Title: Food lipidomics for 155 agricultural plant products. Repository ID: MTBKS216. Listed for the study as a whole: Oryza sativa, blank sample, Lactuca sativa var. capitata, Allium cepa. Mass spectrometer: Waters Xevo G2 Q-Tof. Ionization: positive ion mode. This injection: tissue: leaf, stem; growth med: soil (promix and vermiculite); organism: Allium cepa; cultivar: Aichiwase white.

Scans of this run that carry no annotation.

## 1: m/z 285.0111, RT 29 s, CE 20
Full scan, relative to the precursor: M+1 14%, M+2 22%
(204.0411,8),
(200.0910,8),
(194.9879,9),
(150.1058,25),
(145.0120,56),
(133.0161,8),
(131.0860,12),
(131.0493,11),
(130.0451,11),
(129.0347,8),
(127.0165,10),
(117.9855,9),
(115.0610,13),
(115.0337,17),
(114.0536,8),
(113.0442,100),
(113.0382,56),
(112.9827,11),
(111.0577,8),
(111.0269,33),
(104.9860,12),
(101.0433,8),
(101.0361,8),
(101.0196,12)

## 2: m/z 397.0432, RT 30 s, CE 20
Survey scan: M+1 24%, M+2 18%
(194.9995,8),
(176.9825,6),
(145.0114,25),
(133.0190,9),
(131.0540,6),
(130.0413,8),
(115.0553,5),
(115.0175,5),
(114.0483,17),
(113.0417,100),
(112.0337,16),
(111.0260,14),
(103.0445,5),
(101.0447,10)

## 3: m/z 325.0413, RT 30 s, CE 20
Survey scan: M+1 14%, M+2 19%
(214.0897,6),
(185.0437,5),
(175.0720,10),
(145.0127,10),
(144.0166,6),
(143.0003,43),
(142.9937,13),
(133.0495,7),
(133.0424,17),
(133.0190,7),
(132.0555,5),
(131.0554,15),
(131.0451,4),
(130.0502,33),
(129.0346,37),
(125.0505,5),
(122.9916,6),
(117.0150,13),
(115.0274,6),
(115.0198,6),
(114.0468,19),
(113.0431,100),
(113.0359,40),
(112.9981,6),
(112.0411,11),
(112.0259,28),
(111.0289,23),
(111.0238,11),
(106.9798,19),
(105.9835,17),
(104.9858,12),
(104.9783,16),
(102.9599,12),
(102.0503,13),
(101.0496,9),
(101.0430,38)

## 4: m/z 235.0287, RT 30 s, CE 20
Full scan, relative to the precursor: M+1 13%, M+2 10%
(164.0252,5),
(145.0434,5),
(133.0986,5),
(119.0896,6),
(113.0445,30),
(113.0369,100),
(111.0274,18),
(105.0687,8),
(101.0439,16)

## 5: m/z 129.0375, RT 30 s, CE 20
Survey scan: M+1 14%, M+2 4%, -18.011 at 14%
(101.0433,100)

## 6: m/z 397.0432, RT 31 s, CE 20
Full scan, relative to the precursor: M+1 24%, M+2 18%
(390.2349,6),
(195.0042,5),
(194.8995,6),
(174.9539,4),
(147.0879,5),
(145.0141,21),
(131.0524,18),
(130.0463,9),
(123.1191,4),
(114.0368,5),
(113.0406,100),
(112.0357,46),
(111.0311,7),
(103.0389,4),
(101.0374,7)

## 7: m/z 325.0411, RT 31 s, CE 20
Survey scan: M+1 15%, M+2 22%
(227.0698,5),
(161.0054,5),
(145.0002,4),
(144.0058,5),
(142.9995,10),
(142.9935,29),
(139.0633,4),
(136.0914,4),
(130.9927,23),
(129.0356,21),
(115.0374,5),
(115.0237,5),
(113.0438,100),
(112.0377,12),
(111.0268,9),
(104.9847,28),
(101.0423,20),
(101.0329,5)

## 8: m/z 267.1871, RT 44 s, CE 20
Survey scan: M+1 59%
(212.1251,7),
(211.1237,34),
(210.1112,6),
(187.8241,5),
(185.1046,21),
(184.1002,100),
(183.0970,27),
(183.0872,6),
(182.0891,10),
(169.0875,8),
(168.0872,5),
(168.0767,10),
(167.0775,8),
(167.0672,19),
(166.0687,46),
(156.0778,6),
(140.0546,4),
(139.0534,5),
(107.0629,12),
(106.0687,4)

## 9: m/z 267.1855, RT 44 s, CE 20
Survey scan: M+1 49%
(212.1254,9),
(211.1238,17),
(211.1118,20),
(210.1122,8),
(185.1086,28),
(184.0983,100),
(183.0927,48),
(182.0974,8),
(182.0826,22),
(169.0914,9),
(169.0831,8),
(167.0725,18),
(166.0687,37),
(156.0824,7),
(139.0594,7),
(130.0638,6),
(118.0634,6),
(113.0452,4),
(107.0619,13)

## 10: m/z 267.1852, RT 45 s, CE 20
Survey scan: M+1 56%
(211.1244,29),
(211.1042,8),
(210.1102,10),
(185.1062,23),
(184.1472,12),
(184.0974,100),
(183.0988,19),
(183.0899,33),
(182.0887,23),
(169.0909,6),
(168.0692,5),
(167.0762,19),
(167.0676,10),
(166.0717,26),
(166.0627,30),
(156.0842,5),
(118.0574,5),
(107.0570,13),
(103.9746,4)

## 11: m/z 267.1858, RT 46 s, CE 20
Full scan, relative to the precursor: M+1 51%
(253.1748,5),
(212.1316,4),
(211.1217,42),
(210.1195,10),
(193.0861,5),
(185.1056,21),
(184.0995,100),
(184.0682,5),
(183.0968,30),
(183.0835,60),
(182.0950,7),
(182.0833,10),
(181.0762,9),
(169.0881,16),
(168.0722,8),
(167.0724,20),
(166.0658,78),
(157.0889,6),
(156.0829,8),
(140.0479,7),
(118.0614,6),
(107.0646,4)

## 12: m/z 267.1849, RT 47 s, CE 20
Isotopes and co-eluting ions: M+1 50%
(267.1862,9),
(253.1837,5),
(212.1234,7),
(211.1382,5),
(211.1218,32),
(210.1196,12),
(185.1076,15),
(184.0985,100),
(183.0919,66),
(182.0865,29),
(169.0866,8),
(168.0822,9),
(167.0731,41),
(167.0627,19),
(166.0619,85),
(143.0768,10),
(140.0543,11),
(139.0517,12),
(129.0730,5),
(118.0608,6)

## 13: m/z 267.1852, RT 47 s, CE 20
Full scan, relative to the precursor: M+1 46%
(267.1865,9),
(253.1778,5),
(212.1295,10),
(211.1250,35),
(210.1149,10),
(210.0501,6),
(185.1033,30),
(184.1004,100),
(183.0966,26),
(183.0858,28),
(182.0890,23),
(182.0812,21),
(181.0814,10),
(181.0704,6),
(169.0893,8),
(168.0843,12),
(167.0772,16),
(167.0676,23),
(166.0679,58),
(166.0595,39),
(156.0789,5),
(140.0624,4),
(140.0470,7),
(139.0556,9),
(118.0661,5),
(107.0635,8)

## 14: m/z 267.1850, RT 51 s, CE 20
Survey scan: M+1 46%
(267.1856,13),
(258.1162,8),
(230.2307,9),
(211.1254,51),
(197.1106,5),
(186.1253,8),
(186.1122,10),
(185.1020,41),
(184.0969,100),
(183.0956,33),
(183.0863,51),
(182.0984,23),
(182.0878,20),
(169.0924,5),
(168.0856,17),
(168.0660,9),
(167.0718,43),
(167.0102,7),
(166.0623,55),
(156.0807,13),
(143.0007,7),
(139.0631,6),
(139.0500,5),
(136.9623,7),
(136.9495,7),
(130.0752,6),
(129.0682,9),
(119.0763,8),
(118.0650,5),
(113.0483,13),
(111.0253,5),
(109.0906,14),
(108.0688,6),
(107.0671,6),
(107.0551,7),
(103.9779,8)

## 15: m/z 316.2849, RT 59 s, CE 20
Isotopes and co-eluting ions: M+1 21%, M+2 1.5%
(304.2061,7),
(300.2961,6),
(299.2820,50),
(298.2695,100),
(281.2722,8),
(280.2753,6),
(280.2618,13),
(278.2592,8),
(270.2689,8),
(268.2552,8),
(264.2576,6),
(262.2592,9),
(255.2478,7),
(254.2427,20),
(252.2693,8),
(252.2350,15),
(251.2585,31),
(250.2556,98),
(250.2411,18),
(234.2369,6),
(213.2382,7),
(212.2414,13),
(212.2276,6),
(171.0314,7),
(134.1010,8),
(117.0748,8),
(107.0850,6)

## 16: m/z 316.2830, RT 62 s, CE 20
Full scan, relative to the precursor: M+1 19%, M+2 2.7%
(299.2896,12),
(299.2640,13),
(298.2831,75),
(298.2628,68),
(298.2333,22),
(280.2654,73),
(270.8138,14),
(268.2712,11),
(262.2469,100),
(252.2511,12),
(251.2510,14),
(250.2506,50),
(242.2421,11),
(238.2589,18),
(212.2327,71),
(121.0928,15),
(116.0759,16),
(112.0777,12),
(112.0167,11),
(111.0530,13),
(111.0380,19),
(108.0816,21),
(100.0795,13)

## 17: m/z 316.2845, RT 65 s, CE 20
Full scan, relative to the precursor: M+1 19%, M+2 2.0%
(316.2802,100),
(299.2844,25),
(298.2805,49),
(298.2669,91),
(281.2599,7),
(280.2762,8),
(280.2482,8),
(268.2568,8),
(263.9761,12),
(262.2608,9),
(262.2476,17),
(254.2543,18),
(254.2250,7),
(251.2555,22),
(250.2498,16),
(244.2442,7),
(243.2592,8),
(242.2648,9),
(238.2558,35),
(212.2387,7),
(152.1475,12),
(138.0591,7),
(106.0697,17)

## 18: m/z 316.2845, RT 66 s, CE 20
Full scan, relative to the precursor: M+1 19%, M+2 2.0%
(310.2805,10),
(300.2889,10),
(299.2733,19),
(299.2617,26),
(298.2798,49),
(298.2668,36),
(281.2771,10),
(281.2625,9),
(280.2780,19),
(280.2653,12),
(268.2498,10),
(254.2481,25),
(252.2288,12),
(251.2522,9),
(250.2566,100),
(250.2428,30),
(238.2553,23),
(224.2501,10),
(212.2341,9),
(171.1200,22),
(121.1050,10),
(109.1067,12),
(106.0930,11)

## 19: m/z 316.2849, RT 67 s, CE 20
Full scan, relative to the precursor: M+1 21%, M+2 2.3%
(299.2758,13),
(298.2831,52),
(298.2683,35),
(298.2141,14),
(280.2716,59),
(280.2554,15),
(263.2624,16),
(262.2571,13),
(262.2439,13),
(250.2406,100),
(243.2540,73),
(238.2575,17),
(214.9756,17),
(214.9040,18),
(212.2433,19),
(212.2151,13),
(185.0403,16)

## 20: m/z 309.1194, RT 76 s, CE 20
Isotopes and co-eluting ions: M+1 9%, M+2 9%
(265.1777,26),
(255.2122,34),
(209.1377,27),
(201.0432,59),
(182.1190,39),
(107.0869,22),
(106.0077,46),
(106.0009,100),
(105.0049,80),
(104.9998,86)

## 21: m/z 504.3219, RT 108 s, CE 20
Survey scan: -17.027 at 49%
(487.2979,20),
(432.2496,8),
(432.2190,7),
(431.2538,26),
(431.2217,53),
(376.1719,39),
(375.1721,100),
(375.1540,22),
(320.1043,10),
(319.1107,86),
(264.0511,14),
(263.0461,75),
(263.0186,5),
(147.1220,5),
(117.1049,5)

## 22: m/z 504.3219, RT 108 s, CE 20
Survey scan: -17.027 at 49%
(488.3033,24),
(487.3105,9),
(434.2534,14),
(432.2406,7),
(431.2313,27),
(376.1798,22),
(375.1753,100),
(375.1436,9),
(319.1192,7),
(319.1074,17),
(319.0871,10),
(263.0434,21)

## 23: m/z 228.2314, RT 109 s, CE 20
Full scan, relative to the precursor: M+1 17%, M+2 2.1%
(228.2365,63),
(228.2253,100)

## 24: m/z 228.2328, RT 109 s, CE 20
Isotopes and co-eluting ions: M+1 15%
(106.9020,100)

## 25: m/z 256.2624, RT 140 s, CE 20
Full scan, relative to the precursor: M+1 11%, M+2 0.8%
(227.1435,51),
(200.2032,43),
(194.9095,100),
(179.1087,45),
(159.1115,47),
(123.1143,38),
(107.0813,38),
(103.0944,40),
(102.0931,40),
(102.0894,94)

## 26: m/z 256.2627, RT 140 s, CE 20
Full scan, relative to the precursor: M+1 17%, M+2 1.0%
(256.2594,100),
(254.2435,6),
(254.2123,6),
(135.1061,7),
(127.1051,7),
(121.0997,8),
(121.0219,7),
(116.1126,8),
(116.1046,39),
(114.0907,15),
(112.0817,6),
(111.0844,9),
(111.0515,7),
(110.9901,12),
(102.0980,12),
(102.0892,40)

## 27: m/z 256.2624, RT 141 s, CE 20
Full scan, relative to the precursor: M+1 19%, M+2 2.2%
(181.8437,17),
(163.1818,25),
(143.0876,18),
(130.1207,18),
(129.1414,20),
(116.1079,17),
(105.0678,28),
(102.0853,100)

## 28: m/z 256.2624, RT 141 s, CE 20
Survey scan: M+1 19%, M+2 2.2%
(256.2585,100),
(240.2332,4),
(213.2461,4),
(186.1944,16),
(154.0788,9),
(135.1085,5),
(130.1196,5),
(116.1112,5),
(116.0994,4),
(111.0822,5),
(111.0696,7),
(109.1036,8),
(108.9914,6),
(102.0895,53)

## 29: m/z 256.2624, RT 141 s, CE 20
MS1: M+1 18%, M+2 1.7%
(256.2608,100),
(238.2625,4),
(186.1845,4),
(130.1479,11),
(130.1260,4),
(117.1111,4),
(116.1117,8),
(116.1057,6),
(102.0885,16),
(100.0776,6)

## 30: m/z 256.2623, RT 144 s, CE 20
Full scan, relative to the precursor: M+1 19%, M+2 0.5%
(256.2586,100),
(102.0925,75),
(102.0861,31)

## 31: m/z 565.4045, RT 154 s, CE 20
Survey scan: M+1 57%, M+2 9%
(473.3512,23),
(447.3402,15),
(425.3053,31),
(327.2020,17),
(317.2228,24),
(290.2029,27),
(287.1720,17),
(286.1476,56),
(241.1917,30),
(223.2483,28),
(219.0751,18),
(212.1212,17),
(207.1132,45),
(197.1427,23),
(197.1219,19),
(195.1040,21),
(189.1295,34),
(185.1272,22),
(184.0856,16),
(184.0733,100),
(183.1119,46),
(175.1490,15),
(173.1342,21),
(170.0979,16),
(163.1103,15),
(159.1186,40),
(157.1027,29),
(147.0769,21),
(136.1187,14),
(133.0995,48),
(124.9967,30),
(119.0863,46),
(109.1007,27),
(108.0930,56),
(107.0831,29),
(105.0692,21)

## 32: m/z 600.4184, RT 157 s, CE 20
(600.4115,32),
(335.2278,30),
(307.2048,34),
(299.1982,33),
(255.1840,47),
(236.1553,36),
(223.1545,29),
(221.1549,91),
(211.1446,41),
(209.1300,73),
(203.1419,56),
(197.1269,29),
(185.1322,95),
(183.1121,40),
(177.1214,52),
(169.0965,30),
(167.1104,37),
(165.0872,48),
(161.1343,33),
(161.0925,35),
(159.1150,86),
(157.0973,33),
(151.0761,48),
(147.0804,32),
(146.1097,35),
(145.1008,62),
(144.0952,29),
(135.1177,31),
(135.0814,46),
(133.1011,76),
(133.0932,63),
(121.1040,65),
(119.0847,100),
(109.1024,45),
(107.0848,80),
(105.0694,72)

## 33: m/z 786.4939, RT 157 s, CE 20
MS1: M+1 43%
(786.4995,50),
(755.4547,4),
(754.4784,21),
(656.4703,5),
(647.4891,7),
(647.4479,6),
(646.4748,47),
(646.4460,10),
(645.4835,62),
(645.4592,45),
(615.4552,7),
(615.3996,11),
(614.4475,30),
(613.4481,85),
(320.2254,5),
(278.1839,19),
(277.1821,100),
(249.1896,6),
(249.1770,6),
(241.1585,10),
(231.1752,8),
(203.1811,8),
(137.0639,18)

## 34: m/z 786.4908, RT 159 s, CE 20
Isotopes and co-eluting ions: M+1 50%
(786.4952,41),
(754.4571,16),
(647.4844,5),
(646.4702,9),
(645.4705,70),
(615.4475,4),
(614.4749,7),
(614.4438,28),
(613.4498,100),
(460.2687,5),
(383.2322,5),
(337.2832,4),
(278.1870,17),
(278.1707,10),
(277.1953,11),
(277.1795,63),
(249.1787,5),
(231.1786,7),
(231.1636,12),
(205.2080,6),
(203.1783,13),
(137.0594,6),
(131.0848,6)

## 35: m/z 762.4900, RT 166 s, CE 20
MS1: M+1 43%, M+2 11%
(762.4962,25),
(731.4789,4),
(731.4496,4),
(730.4830,11),
(730.4475,9),
(623.4773,5),
(622.4781,27),
(621.4907,23),
(621.4691,68),
(591.4525,5),
(590.4442,36),
(589.4503,96),
(320.2299,7),
(320.2166,5),
(278.1849,15),
(277.1805,100),
(250.1882,5),
(249.1896,7),
(249.1767,9),
(231.1653,5),
(185.1237,6),
(179.1105,4),
(137.0587,19)

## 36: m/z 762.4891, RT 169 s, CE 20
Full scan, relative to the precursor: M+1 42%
(762.4816,37),
(730.4866,8),
(730.4617,10),
(730.4243,16),
(713.4538,6),
(623.4789,7),
(622.4791,35),
(621.4799,49),
(621.4536,20),
(592.3701,6),
(590.4717,8),
(590.4349,26),
(589.4516,74),
(320.2326,4),
(278.1882,12),
(278.1770,6),
(277.1827,100),
(277.1605,9),
(249.1903,7),
(231.1787,6),
(165.0958,6),
(137.0630,5),
(137.0554,5)

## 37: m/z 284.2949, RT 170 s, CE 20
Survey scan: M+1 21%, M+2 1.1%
(284.2915,100),
(228.2350,5),
(226.0898,4),
(208.0293,5),
(207.1121,4),
(186.1816,7),
(177.1264,4),
(155.0923,8),
(117.1051,9),
(116.1029,5)

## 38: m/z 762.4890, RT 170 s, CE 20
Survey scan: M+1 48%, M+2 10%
(730.5042,8),
(730.4556,12),
(623.4539,7),
(622.4522,41),
(621.4778,79),
(591.4438,9),
(590.4772,17),
(590.4478,34),
(589.4893,6),
(589.4502,61),
(589.4091,10),
(515.1447,5),
(320.2310,5),
(302.2070,9),
(279.1913,9),
(278.1885,21),
(277.1813,100),
(277.1602,16),
(250.1756,13),
(249.1796,7),
(240.2372,4),
(232.1789,6),
(231.1550,5),
(220.0886,8),
(213.1616,9),
(203.1768,17),
(171.1223,7),
(151.0815,5),
(137.0630,18),
(137.0563,6),
(136.0866,6),
(134.1078,12),
(131.0835,6),
(124.1167,5),
(109.0674,7)

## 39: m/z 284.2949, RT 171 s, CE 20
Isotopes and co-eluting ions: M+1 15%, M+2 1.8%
(270.1479,51),
(197.1200,38),
(186.1826,45),
(185.1416,43),
(179.0511,49),
(144.1358,68),
(116.1095,45),
(102.0932,100),
(100.0793,38)

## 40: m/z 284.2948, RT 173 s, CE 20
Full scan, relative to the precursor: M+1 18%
(204.1442,100),
(181.1048,76),
(148.1179,88),
(145.1035,62),
(135.1178,65),
(123.1195,62),
(123.0825,53),
(116.0916,62),
(102.0935,76),
(99.9472,62)
